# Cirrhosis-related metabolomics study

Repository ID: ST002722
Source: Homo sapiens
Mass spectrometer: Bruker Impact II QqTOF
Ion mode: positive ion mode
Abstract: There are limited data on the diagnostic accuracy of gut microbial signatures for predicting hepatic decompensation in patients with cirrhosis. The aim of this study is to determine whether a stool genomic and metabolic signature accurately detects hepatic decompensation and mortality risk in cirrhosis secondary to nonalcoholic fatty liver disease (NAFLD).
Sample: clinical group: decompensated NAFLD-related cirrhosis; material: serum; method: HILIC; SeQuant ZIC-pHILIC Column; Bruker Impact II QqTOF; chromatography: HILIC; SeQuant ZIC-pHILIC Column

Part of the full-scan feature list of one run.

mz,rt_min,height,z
148.066,12.95,4.9e2,-
264.224,12.95,4.0e2,-
132.108,12.95,4.7e2,-
147.082,12.98,1.5e3,-
157.066,12.98,7.4e2,-
124.092,12.98,4.8e2,-
733.843,13.05,3.8e2,-
102.132,13.10,7.0e2,-
241.039,13.10,6.9e2,-
311.152,13.10,4.5e2,-
157.086,13.15,2.2e3,-
125.076,13.16,9.6e2,-
733.844,13.16,3.7e2,-
247.217,13.17,4.4e2,-
228.202,13.17,4.4e2,-
121.077,13.21,6.1e2,-
130.054,13.21,6.1e2,-
132.107,13.32,4.4e2,-
733.339,13.33,5.1e2,-
114.071,13.35,2.3e3,-
315.240,13.42,5.0e2,-
159.056,13.43,4.1e2,-
311.207,13.43,6.5e2,-
81.035,13.43,5.4e2,-
357.258,13.46,5.9e2,-
179.135,13.49,9.2e2,-
102.132,13.51,5.5e2,-
200.047,13.53,1.1e3,-
228.203,13.58,5.2e2,-
264.224,13.62,5.6e2,-
116.075,13.62,5.1e2,-
247.218,13.64,6.8e2,-
175.034,13.71,3.6e2,-
81.035,13.74,7.5e2,-
311.207,13.80,5.1e2,-
132.107,13.89,5.4e2,-
116.076,13.89,4.7e2,-
311.209,13.93,7.1e2,-
81.036,13.98,4.4e2,-
247.217,14.01,4.5e2,-
217.161,14.06,6.1e2,-
162.118,14.08,5.0e2,-
125.076,14.08,6.6e2,-
119.094,14.08,5.4e2,-
132.107,14.10,7.5e2,-
228.203,14.10,4.8e2,-
82.031,14.10,3.4e2,-
81.036,14.14,5.5e2,-
175.034,14.15,4.9e2,-
102.133,14.18,5.8e2,-
315.240,14.19,5.0e2,-
119.094,14.19,4.6e2,-
264.223,14.25,5.4e2,-
311.208,14.31,5.9e2,-
224.119,14.32,7.9e2,-
733.342,14.32,5.2e2,-
102.133,14.34,4.8e2,-
125.076,14.36,5.0e2,-
116.076,14.40,7.0e2,-
315.240,14.40,6.6e2,-
162.119,14.40,5.0e2,-
157.086,14.43,1.0e3,-
204.160,14.45,1.4e3,-
81.035,14.48,6.6e2,-
132.107,14.48,5.5e2,-
175.035,14.49,4.9e2,-
190.169,14.50,6.4e2,-
247.217,14.50,5.5e2,-
200.047,14.55,6.2e2,-
177.014,14.55,4.2e2,-
311.208,14.60,7.9e2,-
130.092,14.60,7.2e2,-
81.035,14.68,6.0e2,-
228.202,14.74,5.4e2,-
205.161,14.75,9.1e2,-
264.224,14.75,6.8e2,-
175.033,14.76,5.0e2,-
315.239,14.78,6.1e2,-
311.209,14.81,6.7e2,-
388.238,14.81,7.6e2,-
733.344,14.81,4.5e2,-
388.239,14.88,8.1e2,-
264.224,14.88,6.0e2,-
116.076,14.90,5.8e2,-
228.203,14.90,5.0e2,-
132.107,14.93,6.2e2,-
82.031,14.93,3.9e2,-
733.349,14.94,4.0e2,-
102.132,14.95,5.2e2,-
125.076,14.98,5.9e2,-
81.035,14.98,5.4e2,-
315.239,15.00,7.5e2,-
157.023,15.05,8.0e2,-
126.060,15.05,4.7e2,-
173.991,15.10,5.5e2,-
157.085,15.12,5.2e2,-
228.202,15.12,4.4e2,-
140.074,15.16,3.9e2,-
264.224,15.22,5.3e2,-
183.117,15.28,7.5e2,-
